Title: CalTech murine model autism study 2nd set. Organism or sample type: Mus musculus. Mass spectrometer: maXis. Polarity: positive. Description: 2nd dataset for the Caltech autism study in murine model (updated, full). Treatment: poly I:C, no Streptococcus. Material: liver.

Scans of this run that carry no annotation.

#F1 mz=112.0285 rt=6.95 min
|peak_mz|Abund|
|:-:|:-:|
|112.0286|1000|
|107.0152|61|
|106.0136|76|
|103.0252|49|
|102.0270|25|
|99.0206|132|
|98.0077|63|
|97.0302|37|
|97.0094|59|
|93.0205|240|
|93.0023|39|
|89.9222|30|
|88.0251|79|
|85.0406|23|
|84.0162|59|
|78.9970|25|

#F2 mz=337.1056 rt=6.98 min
|peak_mz|Abund|
|:-:|:-:|
|337.1085|1000|
|335.2196|417|
|335.1745|144|
|335.1169|69|
|332.1528|72|
|321.2069|80|
|317.1160|66|
|313.2137|63|
|309.1184|83|
|300.0373|60|
|295.2325|69|
|253.1741|89|
|222.1118|60|
|198.0918|69|
|197.0427|72|
|175.1451|78|
|175.0514|83|
|167.0211|57|
|149.0611|69|
|130.9984|121|
|121.0917|69|
|95.0876|75|

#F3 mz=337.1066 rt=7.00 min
|peak_mz|Abund|
|:-:|:-:|
|337.1075|1000|
|335.2204|211|
|319.2770|70|
|316.9464|74|
|276.0211|130|
|252.9971|81|
|250.9229|67|
|236.1167|183|
|209.0943|81|
|205.1176|74|
|190.0768|99|
|189.0976|92|
|187.1506|81|
|185.1480|67|
|181.1000|95|
|173.0909|123|
|172.1215|120|
|165.0725|102|
|163.1123|123|
|157.0997|85|
|147.0806|127|
|145.0515|67|

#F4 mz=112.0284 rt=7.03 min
|peak_mz|Abund|
|:-:|:-:|
|112.0281|1000|
|107.0141|64|
|106.0305|99|
|106.0014|68|
|102.0259|68|
|98.0085|40|
|93.0199|263|
|88.0242|59|
|88.0040|87|
|84.0171|106|
|75.0124|47|

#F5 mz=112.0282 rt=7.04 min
|peak_mz|Abund|
|:-:|:-:|
|112.0281|1000|
|106.0143|40|
|100.0107|53|
|99.0205|244|
|98.0059|100|
|97.0262|97|
|93.0218|391|
|90.0146|48|
|75.0445|50|
|75.0114|89|

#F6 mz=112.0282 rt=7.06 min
|peak_mz|Abund|
|:-:|:-:|
|112.0278|1000|
|110.0174|65|
|109.0220|109|
|107.0137|36|
|102.0718|28|
|102.0170|60|
|99.0162|167|
|98.0066|53|
|97.0112|43|
|93.0213|429|
|88.9527|40|
|88.0220|56|
|84.0135|53|

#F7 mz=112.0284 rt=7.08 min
|peak_mz|Abund|
|:-:|:-:|
|112.0287|1000|
|110.0118|94|
|108.0192|119|
|107.0147|177|
|106.0142|116|
|103.0266|126|
|99.0173|112|
|98.0075|123|
|97.0287|123|
|97.0052|105|
|94.0208|43|
|93.0186|343|
|84.0143|191|
|79.9920|116|

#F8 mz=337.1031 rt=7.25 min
|peak_mz|Abund|
|:-:|:-:|
|337.1016|1000|
|335.2282|464|
|319.2415|105|
|309.7036|115|
|302.2231|134|
|300.2060|139|
|299.1864|148|
|292.1379|110|
|291.1706|115|
|261.1775|115|
|255.9882|124|
|248.9154|110|
|237.9786|148|
|208.9868|100|
|195.1222|144|
|187.1469|100|
|173.1334|153|
|167.1431|120|
|161.1359|100|
|126.0289|115|
|121.0229|105|
|115.0528|211|

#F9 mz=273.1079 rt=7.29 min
|peak_mz|Abund|
|:-:|:-:|
|273.1075|681|
|254.0974|501|
|245.0970|540|
|244.0748|167|
|236.0897|382|
|227.0915|158|
|207.0721|161|
|206.0719|757|
|191.0274|148|
|187.0695|189|
|178.0574|167|
|167.0205|145|
|161.0929|132|
|149.0129|379|
|148.0422|170|
|139.0361|1000|
|130.9990|164|
|126.0302|274|
|120.0926|173|
|120.0198|145|
|119.0883|508|
|117.0241|167|

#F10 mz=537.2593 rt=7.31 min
|peak_mz|Abund|
|:-:|:-:|
|535.3250|32|
|468.0424|32|
|417.2262|34|
|416.2211|101|
|415.2152|766|
|405.2888|33|
|401.0367|33|
|350.9347|34|
|283.1059|38|
|282.1378|84|
|281.1391|115|
|167.0226|33|
|136.1157|38|
|135.0789|132|
|126.0570|54|
|124.0427|32|
|123.0550|891|
|120.0880|136|
|119.0862|1000|
|119.0119|34|
|104.1121|38|
|94.0735|33|

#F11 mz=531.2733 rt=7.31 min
|peak_mz|Abund|
|:-:|:-:|
|529.3082|43|
|493.2928|30|
|438.1972|301|
|437.1948|1000|
|437.0870|37|
|135.0812|38|
|133.0661|35|
|120.0884|35|
|119.0866|277|
|118.0880|78|

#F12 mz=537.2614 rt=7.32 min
|peak_mz|Abund|
|:-:|:-:|
|533.0297|71|
|520.8589|63|
|480.3218|51|
|442.2323|51|
|426.7773|53|
|424.0365|59|
|416.2216|87|
|415.2120|246|
|368.2008|55|
|359.2301|111|
|264.9218|61|
|233.9328|57|
|229.9275|51|
|212.9961|75|
|184.0716|147|
|184.0453|53|
|160.9954|79|
|157.1089|65|
|123.0563|549|
|120.0884|75|
|119.0859|1000|
|104.1059|71|

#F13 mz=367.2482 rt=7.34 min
|peak_mz|Abund|
|:-:|:-:|
|367.2470|1000|
|365.2295|569|
|365.1394|201|
|365.1035|89|
|349.2308|164|
|349.1986|92|
|344.2019|89|
|311.1507|194|
|294.9526|92|
|293.0650|92|
|249.0092|69|
|226.0815|89|
|225.0654|76|
|216.0569|125|
|212.0207|69|
|197.1460|89|
|189.1256|86|
|163.0112|72|
|133.1001|109|
|131.0847|128|
|117.0738|109|
|111.1195|86|

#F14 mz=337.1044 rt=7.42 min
|peak_mz|Abund|
|:-:|:-:|
|337.1058|1000|
|335.2206|516|
|320.2297|90|
|319.2231|68|
|318.9594|101|
|284.1482|101|
|279.2874|93|
|268.1398|85|
|266.3135|82|
|257.9822|82|
|256.1375|73|
|254.0862|73|
|249.0291|79|
|234.9645|70|
|201.1613|93|
|198.9498|152|
|195.0196|110|
|190.1241|68|
|172.0352|121|
|165.1314|79|
|149.1356|113|
|147.1204|79|

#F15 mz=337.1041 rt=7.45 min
|peak_mz|Abund|
|:-:|:-:|
|337.1086|1000|
|335.2776|62|
|335.2221|365|
|335.1725|64|
|334.8948|50|
|309.9008|48|
|304.1775|52|
|291.6780|64|
|281.0170|54|
|275.0947|68|
|265.9912|82|
|262.9980|62|
|254.0000|68|
|244.1822|54|
|223.1396|50|
|207.0152|48|
|187.1140|50|
|169.1021|68|
|130.9998|62|
|111.0776|48|
|95.0841|50|
|81.0730|74|

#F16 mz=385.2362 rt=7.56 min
|peak_mz|Abund|
|:-:|:-:|
|385.2334|1000|
|363.0429|111|
|341.6592|115|
|335.1876|111|
|333.1638|125|
|332.1616|93|
|327.9560|86|
|311.1593|82|
|276.1503|129|
|276.0626|86|
|261.0242|100|
|239.0244|82|
|222.0792|108|
|216.1222|111|
|204.9973|111|
|191.1771|93|
|185.1228|86|
|175.1126|100|
|159.0857|100|
|130.0558|86|
|119.0792|82|
|83.0861|86|

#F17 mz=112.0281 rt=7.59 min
|peak_mz|Abund|
|:-:|:-:|
|112.0281|1000|
|107.0152|214|
|106.0159|202|
|101.0116|79|
|100.9891|131|
|99.0216|143|
|98.0056|123|
|97.0110|99|
|93.0202|417|
|88.9995|79|
|88.0249|115|
|84.0148|278|
|81.0110|99|
|79.0007|131|

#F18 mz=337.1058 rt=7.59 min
|peak_mz|Abund|
|:-:|:-:|
|337.1058|1000|
|335.2265|202|
|320.2373|121|
|317.2399|124|
|295.1831|114|
|289.1270|81|
|271.9685|85|
|262.9973|78|
|251.1635|78|
|248.0172|68|
|244.9919|124|
|237.1153|68|
|226.8919|111|
|207.0502|85|
|195.1218|156|
|169.0150|81|
|167.0247|78|
|151.1019|107|
|131.0025|65|
|126.0212|182|
|95.0817|114|
|86.0958|94|

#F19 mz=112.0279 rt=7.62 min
|peak_mz|Abund|
|:-:|:-:|
|112.0287|1000|
|110.0156|33|
|107.0112|164|
|106.0131|85|
|103.0233|85|
|100.0114|189|
|99.0221|148|
|98.0023|153|
|97.0117|214|
|94.1289|112|
|93.9701|47|
|93.0793|33|
|93.0191|753|
|92.9230|38|
|90.0152|63|
|89.0033|49|
|88.0001|93|
|84.0114|131|
|81.0107|66|

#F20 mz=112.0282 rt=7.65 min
|peak_mz|Abund|
|:-:|:-:|
|112.0280|1000|
|109.0195|104|
|107.0132|74|
|106.0137|211|
|103.0219|84|
|101.0143|121|
|100.9486|121|
|100.0313|134|
|99.0207|128|
|98.0108|154|
|97.0286|97|
|97.0097|191|
|93.1272|114|
|93.0197|325|
|92.9917|91|
|92.9708|54|
|92.9062|57|
|90.0160|248|
|88.0241|97|
|88.0060|188|
|84.0154|322|

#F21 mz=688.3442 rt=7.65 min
|peak_mz|Abund|
|:-:|:-:|
|688.3447|787|
|686.3273|67|
|671.3373|65|
|670.3366|197|
|653.3281|99|
|652.3272|200|
|604.3107|103|
|386.2729|247|
|385.2750|1000|
|326.0604|81|
|304.0783|272|
|268.0588|117|
|221.0405|53|
|220.0337|86|
|188.0905|260|
|184.0771|36|
|152.0706|121|
|135.1191|38|
|133.1018|56|
|117.0691|68|
|93.0679|41|
|81.0681|46|

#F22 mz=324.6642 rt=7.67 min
|peak_mz|Abund|
|:-:|:-:|
|322.9584|246|
|308.2955|272|
|288.1472|1000|
|282.9126|263|
|279.1361|605|
|260.0029|281|
|249.1424|237|
|228.9840|219|
|224.1081|219|
|214.0370|219|
|213.1749|254|
|209.1538|290|
|198.1113|246|
|184.0756|675|
|181.0174|219|
|172.9493|324|
|172.0558|254|
|167.0448|553|
|163.0667|290|
|145.1024|263|
|136.0617|228|
|124.9983|228|

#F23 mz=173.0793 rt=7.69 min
|peak_mz|Abund|
|:-:|:-:|
|173.0791|1000|
|169.9508|60|
|154.9556|95|
|154.9412|71|
|153.9608|75|
|150.0153|202|
|148.0523|139|
|146.9972|95|
|115.0348|91|
|90.9044|79|
|83.0459|107|

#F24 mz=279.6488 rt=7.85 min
|peak_mz|Abund|
|:-:|:-:|
|258.0396|72|
|241.0993|64|
|240.1013|1000|
|240.0270|77|
|239.0939|62|
|234.0491|77|
|224.1037|77|
|216.9780|146|
|199.9751|65|
|190.9652|69|
|185.0747|64|
|184.0732|688|
|181.0277|235|
|180.9695|59|
|169.0528|114|
|167.0518|62|
|154.9389|69|
|136.0209|57|
|125.0003|456|
|112.9894|107|
|104.1061|144|
|86.0974|76|

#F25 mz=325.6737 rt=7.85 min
|peak_mz|Abund|
|:-:|:-:|
|319.1931|130|
|300.1565|124|
|289.1593|199|
|281.1477|63|
|280.2438|73|
|280.1497|1000|
|266.1257|57|
|240.0999|748|
|213.2026|65|
|199.9782|108|
|192.9518|61|
|184.0730|350|
|181.0156|79|
|167.0498|96|
|148.8408|63|
|139.0287|75|
|136.9325|175|
|134.1055|71|
|125.0010|156|
|104.1075|57|
|86.0948|136|
|79.0554|59|

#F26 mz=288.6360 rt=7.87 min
|peak_mz|Abund|
|:-:|:-:|
|281.1017|141|
|279.1353|110|
|273.1087|103|
|258.0164|179|
|256.0420|110|
|256.0077|179|
|255.0657|103|
|252.9588|114|
|243.1023|122|
|240.1008|1000|
|224.1017|167|
|214.9405|338|
|205.0419|110|
|196.9287|182|
|184.0754|475|
|174.9910|129|
|167.0013|171|
|157.0304|106|
|104.1088|266|
|95.0876|103|
|86.0963|274|
|81.0721|156|

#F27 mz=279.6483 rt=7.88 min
|peak_mz|Abund|
|:-:|:-:|
|266.1657|400|
|256.1379|592|
|248.1273|225|
|240.0984|1000|
|238.1266|292|
|229.1613|283|
|216.9754|617|
|209.1546|267|
|198.9651|283|
|192.9520|258|
|191.0944|250|
|185.0807|250|
|184.0733|517|
|173.0962|217|
|158.0440|250|
|149.0202|292|
|148.0369|217|
|145.1042|217|
|139.0317|217|
|124.9970|592|
|95.0845|192|
|80.0592|275|

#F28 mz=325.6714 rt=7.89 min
|peak_mz|Abund|
|:-:|:-:|
|325.6760|619|
|310.1335|500|
|307.2267|857|
|296.0604|571|
|289.1556|905|
|280.1461|690|
|278.2202|500|
|242.0580|548|
|241.0636|619|
|240.0938|1000|
|224.9527|595|
|205.1608|476|
|197.9772|476|
|184.0742|929|
|183.1174|476|
|169.0732|833|
|169.0478|690|
|167.0518|738|
|161.1346|619|
|100.0769|690|
|95.0156|500|
|85.1028|595|

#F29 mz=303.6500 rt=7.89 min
|peak_mz|Abund|
|:-:|:-:|
|240.0990|1000|
|228.9776|128|
|223.0503|82|
|215.0615|78|
|198.9688|126|
|184.0752|878|
|181.0289|106|
|180.9570|98|
|172.9551|104|
|167.0472|195|
|162.9469|100|
|154.9411|184|
|139.0366|78|
|136.9346|78|
|131.0005|113|
|129.0688|102|
|124.9989|377|
|121.0997|87|
|119.0846|82|
|104.1057|336|
|96.0910|78|
|86.0965|202|

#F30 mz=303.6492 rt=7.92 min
|peak_mz|Abund|
|:-:|:-:|
|295.1482|98|
|295.1098|59|
|259.1761|61|
|258.8469|59|
|246.9858|84|
|242.0833|69|
|240.1015|935|
|234.0906|67|
|216.9821|79|
|184.1005|71|
|184.0745|1000|
|182.0257|59|
|167.0510|79|
|162.9480|138|
|135.1133|59|
|124.9995|264|
|122.1086|59|
|118.9208|105|
|104.1378|67|
|104.1093|109|
|88.0385|69|
|86.0994|178|

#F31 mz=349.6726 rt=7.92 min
|peak_mz|Abund|
|:-:|:-:|
|335.2834|732|
|312.6626|553|
|305.7399|672|
|304.1567|1000|
|304.1079|463|
|287.1291|433|
|261.0745|448|
|259.0228|388|
|240.0930|985|
|228.9809|866|
|216.9739|717|
|210.1039|478|
|209.0357|463|
|206.0359|507|
|205.0774|448|
|193.0439|493|
|184.0730|657|
|175.1517|388|
|171.1240|388|
|150.0366|403|
|118.9223|582|
|117.0567|388|

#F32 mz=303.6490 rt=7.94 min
|peak_mz|Abund|
|:-:|:-:|
|293.1267|228|
|259.0622|307|
|241.1025|272|
|240.1040|1000|
|216.9820|395|
|191.0975|219|
|190.0838|518|
|185.0803|263|
|184.0749|807|
|183.1234|290|
|180.9611|219|
|169.1004|342|
|169.0068|211|
|161.0775|211|
|147.0843|246|
|145.1013|193|
|140.9977|342|
|137.1359|368|
|136.9279|263|
|129.0672|351|
|104.1089|211|
|95.0817|298|

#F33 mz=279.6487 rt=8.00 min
|peak_mz|Abund|
|:-:|:-:|
|250.1124|343|
|246.9876|189|
|240.1019|389|
|228.9954|257|
|224.1105|280|
|198.9716|806|
|184.0777|1000|
|180.9568|583|
|168.0495|177|
|167.0271|332|
|162.9480|246|
|158.0414|303|
|149.0111|309|
|148.0897|269|
|141.0311|343|
|136.9330|246|
|124.9994|263|
|124.1217|189|
|118.9208|428|
|104.1060|880|
|94.0488|251|
|86.0931|206|

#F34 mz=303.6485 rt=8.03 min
|peak_mz|Abund|
|:-:|:-:|
|251.0930|237|
|240.0952|396|
|224.9656|184|
|224.1095|295|
|215.0572|174|
|210.9719|169|
|198.9688|319|
|193.1981|198|
|184.0741|1000|
|183.0519|150|
|183.0321|174|
|180.9605|285|
|178.9786|159|
|172.9432|145|
|158.0478|179|
|150.0369|169|
|139.0319|159|
|118.9209|155|
|112.9908|246|
|105.0730|184|
|104.1067|266|
|79.0531|232|

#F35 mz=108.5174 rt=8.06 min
|peak_mz|Abund|
|:-:|:-:|
|96.0036|706|
|95.0167|574|
|87.0029|1000|

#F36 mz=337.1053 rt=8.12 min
|peak_mz|Abund|
|:-:|:-:|
|337.1067|1000|
|335.2207|156|
|325.1668|85|
|316.6899|81|
|306.9623|177|
|290.0612|85|
|263.0132|163|
|258.9424|88|
|251.9745|138|
|251.0851|81|
|244.9531|92|
|237.8699|113|
|235.1681|99|
|195.1260|92|
|195.0995|95|
|170.9044|88|
|170.0174|81|
|165.0648|131|
|163.0347|110|
|151.0785|85|
|130.0599|99|
|118.0722|95|

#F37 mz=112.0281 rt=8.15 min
|peak_mz|Abund|
|:-:|:-:|
|112.0274|1000|
|106.0154|96|
|100.0138|121|
|98.0074|232|
|97.0103|456|
|93.0210|357|
|90.0079|132|
|84.0145|386|
|75.0098|154|

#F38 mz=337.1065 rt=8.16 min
|peak_mz|Abund|
|:-:|:-:|
|337.1051|1000|
|335.2977|60|
|335.2238|48|
|321.9877|44|
|319.2224|60|
|296.0616|50|
|293.1475|100|
|281.0162|73|
|266.1551|61|
|263.2518|63|
|259.0281|50|
|255.0923|50|
|251.9915|52|
|249.1821|50|
|247.8372|44|
|239.9810|56|
|223.2079|44|
|205.1960|48|
|185.1906|61|
|137.0656|48|
|125.0061|46|
|120.0798|58|

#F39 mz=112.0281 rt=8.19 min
|peak_mz|Abund|
|:-:|:-:|
|112.0276|1000|
|110.1170|26|
|110.0878|53|
|109.0174|142|
|107.0103|67|
|106.0176|269|
|100.9881|75|
|100.9437|53|
|100.0164|161|
|99.0201|238|
|98.0057|476|
|97.0108|156|
|93.0170|226|
|90.0036|77|
|88.9997|79|
|88.0235|178|
|88.0046|75|
|84.0122|70|
|79.9997|82|
|75.0447|75|
|75.0102|82|

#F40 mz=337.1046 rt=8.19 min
|peak_mz|Abund|
|:-:|:-:|
|337.1051|1000|
|335.2220|226|
|318.1492|119|
|294.1340|123|
|284.9572|136|
|281.0922|98|
|278.2188|123|
|268.1445|94|
|265.1714|132|
|257.0018|136|
|252.8909|115|
|246.9530|128|
|246.0091|111|
|238.8726|94|
|226.0861|94|
|219.9769|119|
|184.0722|153|
|169.0956|111|
|169.0196|102|
|149.0949|115|
|118.0515|102|
|95.0844|98|

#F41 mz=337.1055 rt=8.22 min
|peak_mz|Abund|
|:-:|:-:|
|337.1058|1000|
|335.2267|107|
|335.1965|63|
|321.3122|53|
|316.8614|49|
|300.2035|61|
|291.1562|55|
|277.2133|55|
|265.0578|53|
|249.1827|49|
|247.2517|53|
|239.9707|59|
|217.9939|49|
|213.0991|55|
|203.0034|73|
|179.0119|53|
|169.9651|53|
|169.0145|57|
|168.9851|51|
|154.0858|51|
|131.0049|61|
|113.1348|67|

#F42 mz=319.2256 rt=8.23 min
|peak_mz|Abund|
|:-:|:-:|
|319.2242|1000|
|313.6669|23|
|307.1501|22|
|301.2161|129|
|299.7004|25|
|295.1407|31|
|294.1517|32|
|274.9901|21|
|259.0363|28|
|246.9925|28|
|244.9879|31|
|217.9730|23|
|178.0371|24|
|177.1256|21|
|174.9886|23|
|164.9866|60|
|159.0247|28|
|157.0781|24|
|151.0750|26|
|146.9740|22|
|131.1406|27|
|125.0016|38|

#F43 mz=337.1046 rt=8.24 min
|peak_mz|Abund|
|:-:|:-:|
|337.1058|1000|
|335.2203|208|
|335.1805|201|
|335.1547|148|
|318.1877|106|
|316.6584|114|
|301.1488|159|
|294.0255|129|
|285.0984|117|
|277.2219|110|
|273.1469|102|
|272.9875|144|
|272.9592|140|
|264.0732|117|
|261.0277|155|
|235.1700|99|
|223.1413|129|
|191.0372|95|
|190.9988|144|
|167.0090|178|
|143.0897|91|
|81.0690|288|

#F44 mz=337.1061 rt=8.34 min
|peak_mz|Abund|
|:-:|:-:|
|337.1047|1000|
|335.2240|139|
|335.1761|96|
|317.1840|78|
|308.1237|61|
|293.1578|96|
|249.1873|84|
|240.8953|130|
|234.9532|81|
|224.9876|84|
|212.8941|64|
|212.0150|87|
|203.0580|87|
|199.0591|72|
|184.0733|70|
|174.9928|93|
|173.1357|61|
|170.9149|70|
|167.0308|130|
|151.0091|101|
|149.0128|96|
|130.9955|72|

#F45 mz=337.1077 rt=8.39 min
|peak_mz|Abund|
|:-:|:-:|
|323.1856|555|
|319.2233|511|
|316.8542|778|
|305.0103|511|
|283.9311|1000|
|274.1568|644|
|266.9525|866|
|264.0136|644|
|248.8775|511|
|210.9142|778|
|200.8522|578|
|175.9939|711|
|172.0240|711|
|165.9304|467|
|162.9130|822|
|157.0125|578|
|152.0607|622|
|149.0095|889|
|144.0959|511|
|140.0708|533|
|135.1194|711|
|131.0816|578|

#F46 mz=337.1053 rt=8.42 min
|peak_mz|Abund|
|:-:|:-:|
|337.1027|1000|
|335.2272|105|
|333.1431|73|
|310.1693|105|
|304.6947|118|
|304.1839|108|
|303.1560|83|
|302.1659|70|
|294.8872|76|
|285.0123|108|
|278.9887|73|
|263.0228|124|
|258.9393|76|
|248.9996|76|
|204.0572|99|
|184.0745|70|
|173.0863|99|
|167.7914|70|
|166.9869|137|
|154.9967|73|
|151.0086|80|
|135.1170|86|

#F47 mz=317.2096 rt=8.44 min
|peak_mz|Abund|
|:-:|:-:|
|317.2105|1000|
|302.7989|22|
|297.0190|24|
|280.0822|23|
|263.2426|35|
|262.0554|22|
|258.9193|23|
|251.9636|42|
|250.1012|34|
|239.9359|23|
|227.0157|22|
|226.9339|29|
|226.0288|49|
|224.1363|39|
|219.9953|34|
|208.0644|34|
|190.9572|23|
|184.0772|40|
|166.9656|31|
|162.9759|33|
|159.0407|24|
|149.0552|40|

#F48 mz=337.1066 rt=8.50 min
|peak_mz|Abund|
|:-:|:-:|
|337.1049|1000|
|335.3142|73|
|335.1992|103|
|335.1099|73|
|327.9113|65|
|319.2308|81|
|310.2740|79|
|308.1338|65|
|296.9081|76|
|292.1487|84|
|285.2369|73|
|262.1596|87|
|240.0980|76|
|221.1515|76|
|217.1596|65|
|195.9460|65|
|188.9666|92|
|188.0860|65|
|173.1315|70|
|156.0791|81|
|133.0628|76|
|123.0192|73|

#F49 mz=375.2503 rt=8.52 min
|peak_mz|Abund|
|:-:|:-:|
|375.2530|1000|
|373.2286|69|
|369.1960|106|
|341.0336|44|
|339.1922|47|
|335.2133|50|
|330.8271|35|
|322.1299|41|
|292.8169|41|
|286.9993|45|
|279.2272|44|
|239.9575|41|
|215.1269|34|
|214.0100|35|
|213.0900|94|
|170.0511|38|
|161.1418|45|
|144.0919|50|
|136.9294|41|
|133.1046|47|
|93.0713|33|
|83.0866|38|

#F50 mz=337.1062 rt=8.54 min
|peak_mz|Abund|
|:-:|:-:|
|337.1054|1000|
|312.9188|157|
|307.1399|124|
|285.1195|149|
|263.0093|153|
|254.8900|107|
|252.8686|149|
|249.9956|153|
|244.9921|103|
|234.1960|103|
|233.9814|178|
|216.9263|107|
|201.0095|141|
|191.1555|116|
|187.0299|124|
|185.1288|99|
|177.1638|103|
|171.1162|103|
|140.9992|116|
|123.1161|99|
|121.0324|112|
|106.0736|120|

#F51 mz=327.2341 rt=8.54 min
|peak_mz|Abund|
|:-:|:-:|
|327.2361|1000|
|309.2222|186|
|306.1812|130|
|299.8817|130|
|241.1898|142|
|231.0541|113|
|212.9468|117|
|209.0087|134|
|201.1590|113|
|190.9662|117|
|173.1279|178|
|173.0935|113|
|169.0995|134|
|165.9862|121|
|145.0683|117|
|135.1208|130|
|133.0985|150|
|129.0672|170|
|123.1187|130|
|112.9929|125|
|91.0525|170|
|83.0890|142|

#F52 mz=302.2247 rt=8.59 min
|peak_mz|Abund|
|:-:|:-:|
|302.2249|1000|
|283.2628|107|
|271.2064|197|
|262.9961|97|
|262.9047|97|
|259.0531|93|
|249.9982|114|
|244.8862|114|
|226.9960|93|
|216.9472|86|
|184.0787|128|
|171.1204|86|
|164.0202|93|
|147.1156|211|
|146.1069|100|
|143.0816|97|
|131.0862|104|
|131.0010|90|
|123.0992|100|
|123.0780|104|
|121.1037|187|
|116.0642|86|

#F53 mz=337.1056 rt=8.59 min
|peak_mz|Abund|
|:-:|:-:|
|337.1021|1000|
|322.1863|61|
|304.8760|96|
|275.2387|132|
|266.8332|87|
|264.9683|87|
|263.0288|58|
|260.8724|64|
|254.9464|80|
|250.1781|77|
|249.2155|103|
|246.9312|80|
|239.0379|71|
|234.9398|77|
|202.9668|68|
|195.1210|71|
|191.8979|77|
|169.0283|80|
|161.0204|61|
|156.8928|61|
|133.0828|58|
|131.0036|273|

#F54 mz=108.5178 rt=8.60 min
|peak_mz|Abund|
|:-:|:-:|
|99.0136|522|
|97.0090|358|
|96.0102|1000|
|94.9208|194|
|87.0031|612|
|78.0008|373|

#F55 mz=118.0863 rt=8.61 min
|peak_mz|Abund|
|:-:|:-:|
|118.0859|1000|
|92.9565|43|

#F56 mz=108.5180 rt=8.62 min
|peak_mz|Abund|
|:-:|:-:|
|96.0793|74|
|96.0083|738|
|89.9627|107|
|88.0232|181|
|87.0406|215|
|87.0039|1000|
|86.0058|174|
|77.9981|181|

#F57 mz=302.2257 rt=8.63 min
|peak_mz|Abund|
|:-:|:-:|
|300.2172|559|
|290.1614|491|
|255.2158|491|
|239.1715|491|
|229.1585|508|
|219.8931|576|
|208.9676|542|
|207.1381|508|
|187.1435|779|
|185.1371|576|
|183.1092|525|
|175.1483|814|
|173.1295|915|
|169.1119|644|
|157.1019|1000|
|146.1026|475|
|134.1116|814|
|133.1048|814|
|131.0905|864|
|97.9692|525|
|85.1018|525|
|83.0884|678|

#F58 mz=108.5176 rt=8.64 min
|peak_mz|Abund|
|:-:|:-:|
|107.0174|226|
|106.0182|235|
|105.0182|383|
|98.0159|365|
|87.0033|1000|

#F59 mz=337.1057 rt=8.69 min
|peak_mz|Abund|
|:-:|:-:|
|337.1025|1000|
|319.1707|64|
|315.1646|85|
|266.9454|115|
|263.1182|85|
|263.0392|70|
|250.1921|106|
|248.0871|121|
|243.2073|91|
|240.1016|103|
|236.9429|64|
|214.8746|88|
|206.9262|73|
|201.0457|88|
|175.0262|64|
|163.9892|70|
|160.0300|79|
|157.0050|97|
|135.0010|148|
|127.1519|106|
|82.0737|70|
|81.0702|61|

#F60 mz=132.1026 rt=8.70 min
|peak_mz|Abund|
|:-:|:-:|
|132.1038|1000|
|122.0176|140|
|114.0942|81|
|112.9903|109|
|112.0247|154|
|111.0205|244|
|107.0155|136|
|106.0231|131|
|100.0993|86|
|99.0165|50|
|97.0083|271|
|89.0012|149|
|86.0952|425|
|74.9352|104|

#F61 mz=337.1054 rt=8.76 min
|peak_mz|Abund|
|:-:|:-:|
|337.1025|1000|
|311.7218|79|
|309.9854|75|
|307.9586|89|
|296.9114|121|
|283.1446|180|
|283.0955|89|
|271.9371|95|
|248.9919|102|
|236.9314|105|
|227.0690|85|
|225.1075|79|
|209.8215|105|
|207.1343|72|
|190.1653|82|
|170.9043|95|
|166.9787|89|
|165.1654|69|
|164.0011|69|
|152.1495|85|
|139.1143|134|
|121.1041|72|

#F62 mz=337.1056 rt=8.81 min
|peak_mz|Abund|
|:-:|:-:|
|337.1081|1000|
|335.2247|143|
|314.1640|85|
|308.2036|74|
|284.9000|69|
|270.8822|91|
|266.9474|138|
|263.9380|66|
|263.0045|130|
|261.0156|85|
|248.8258|66|
|247.8636|69|
|243.9007|91|
|236.9350|96|
|234.0307|88|
|210.8513|66|
|182.1115|85|
|181.0692|110|
|177.1629|77|
|170.9568|72|
|166.0776|72|
|135.0836|83|

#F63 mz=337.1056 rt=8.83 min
|peak_mz|Abund|
|:-:|:-:|
|337.1105|1000|
|335.2288|107|
|331.3116|101|
|312.8403|76|
|276.9009|73|
|272.9643|98|
|270.1715|79|
|259.0214|70|
|254.9075|104|
|250.8611|82|
|250.0145|73|
|243.9995|73|
|239.2339|94|
|236.9376|67|
|218.9254|73|
|213.1716|119|
|203.0266|98|
|200.9094|94|
|194.0144|76|
|182.9046|67|
|180.0342|67|
|117.0560|85|
